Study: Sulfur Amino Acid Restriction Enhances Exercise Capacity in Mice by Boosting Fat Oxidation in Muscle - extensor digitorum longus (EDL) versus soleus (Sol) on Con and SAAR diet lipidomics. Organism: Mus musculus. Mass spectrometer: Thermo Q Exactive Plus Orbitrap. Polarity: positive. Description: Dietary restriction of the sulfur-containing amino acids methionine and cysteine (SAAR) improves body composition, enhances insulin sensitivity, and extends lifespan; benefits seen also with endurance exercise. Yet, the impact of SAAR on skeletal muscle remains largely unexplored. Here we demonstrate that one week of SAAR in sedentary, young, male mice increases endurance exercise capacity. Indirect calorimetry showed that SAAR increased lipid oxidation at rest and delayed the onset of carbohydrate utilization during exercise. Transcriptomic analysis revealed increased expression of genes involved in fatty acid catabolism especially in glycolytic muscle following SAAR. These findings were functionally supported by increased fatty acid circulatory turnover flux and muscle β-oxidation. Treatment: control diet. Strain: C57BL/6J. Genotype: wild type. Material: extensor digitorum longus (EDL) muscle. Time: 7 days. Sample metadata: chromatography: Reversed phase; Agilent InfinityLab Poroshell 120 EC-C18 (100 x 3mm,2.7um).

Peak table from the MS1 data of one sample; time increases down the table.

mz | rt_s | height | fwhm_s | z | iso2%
541.484 | 929 | 5.2e5 | 10 | - | -
529.462 | 929 | 3.7e5 | 11 | 1 | -
697.645 | 929 | 3.6e5 | 11 | 1 | -
740.266 | 929 | 3.2e5 | 8 | 1 | -
523.473 | 930 | 2.2e6 | 10 | 1 | -
716.559 | 930 | 1.7e6 | 11 | 1 | 11
313.274 | 930 | 1.6e6 | 11 | 1 | -
530.530 | 930 | 1.1e6 | 11 | 1 | -
962.766 | 930 | 1.0e6 | 15 | 1 | 23
655.635 | 930 | 9.9e5 | 8 | 1 | -
667.672 | 930 | 7.7e5 | 8 | 1 | -
818.734 | 930 | 7.2e5 | 19 | 1 | 21
490.389 | 930 | 6.7e5 | 31 | 1 | -
714.557 | 930 | 5.9e5 | 8 | 1 | -
700.542 | 930 | 4.9e5 | 8 | - | -
738.586 | 930 | 4.8e5 | 8 | - | -
282.279 | 930 | 4.7e5 | 12 | - | -
711.660 | 930 | 4.6e5 | 8 | - | -
496.509 | 930 | 4.6e5 | 18 | - | -
611.608 | 930 | 4.2e5 | 8 | - | -
662.620 | 930 | 3.8e5 | 6 | 1 | -
782.650 | 930 | 3.7e5 | 18 | 1 | -
486.394 | 930 | 3.5e5 | 8 | - | -
648.604 | 930 | 3.1e5 | 7 | 1 | -
604.507 | 930 | 3.1e5 | 8 | - | -
619.290 | 930 | 2.8e5 | 8 | - | -
746.605 | 932 | 2.1e6 | 11 | 1 | -
658.625 | 932 | 1.5e6 | 10 | 1 | 12
641.599 | 932 | 1.4e6 | 8 | 1 | -
683.657 | 932 | 9.0e5 | 39 | - | -
479.482 | 932 | 8.7e5 | 15 | 1 | -
734.614 | 932 | 6.2e5 | 10 | 1 | -
478.389 | 932 | 6.0e5 | 12 | 1 | -
768.756 | 932 | 5.0e5 | 21 | - | -
699.604 | 932 | 4.1e5 | 37 | - | -
874.311 | 932 | 4.0e5 | 8 | - | -
754.740 | 932 | 3.9e5 | 25 | - | -
463.378 | 932 | 3.4e5 | 6 | - | -
687.495 | 932 | 3.1e5 | 8 | - | -
524.540 | 932 | 3.0e5 | 12 | - | -
